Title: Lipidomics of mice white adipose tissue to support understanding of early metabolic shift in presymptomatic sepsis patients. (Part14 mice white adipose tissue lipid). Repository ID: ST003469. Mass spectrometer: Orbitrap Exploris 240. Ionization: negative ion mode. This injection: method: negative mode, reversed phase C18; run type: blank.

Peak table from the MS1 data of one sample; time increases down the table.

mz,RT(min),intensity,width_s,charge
331.979,6.49,2.3e4,7,-
248.849,6.49,2.3e4,3,-
504.804,6.49,2.2e4,9,-
316.948,6.50,3.0e4,58,-
395.908,6.51,2.8e4,21,-
768.791,6.51,2.7e4,16,-
622.856,6.51,2.7e4,16,-
306.919,6.51,2.6e4,7,-
520.833,6.51,2.4e4,7,-
400.784,6.52,3.0e4,4,-
223.848,6.52,2.3e4,15,-
616.839,6.52,2.3e4,11,-
296.882,6.54,4.2e4,6,-
617.226,6.54,3.2e4,45,-
247.840,6.54,2.5e4,9,-
621.790,6.54,2.4e4,4,-
411.881,6.55,2.6e4,14,-
203.060,6.55,2.4e4,5,-
606.195,6.56,3.7e4,17,-
384.875,6.56,2.4e4,19,-
625.803,6.57,3.5e4,37,-
454.134,6.57,2.8e4,21,-
437.814,6.57,2.8e4,11,-
201.071,6.59,5.0e4,21,-
525.866,6.59,3.2e4,3,-
448.100,6.59,3.0e4,23,-
262.892,6.59,2.6e4,7,-
265.886,6.60,4.2e4,10,-
457.879,6.60,3.7e4,13,-
876.521,6.60,3.1e4,6,-
301.944,6.60,3.0e4,5,-
938.490,6.61,4.8e4,6,-
559.225,6.61,4.3e4,6,-
206.979,6.61,3.3e4,8,-
506.132,6.61,3.0e4,23,-
246.965,6.61,2.9e4,19,-
254.924,6.61,2.6e4,19,-
601.235,6.61,2.5e4,5,-
556.814,6.61,2.3e4,6,-
598.242,6.62,4.2e4,10,-
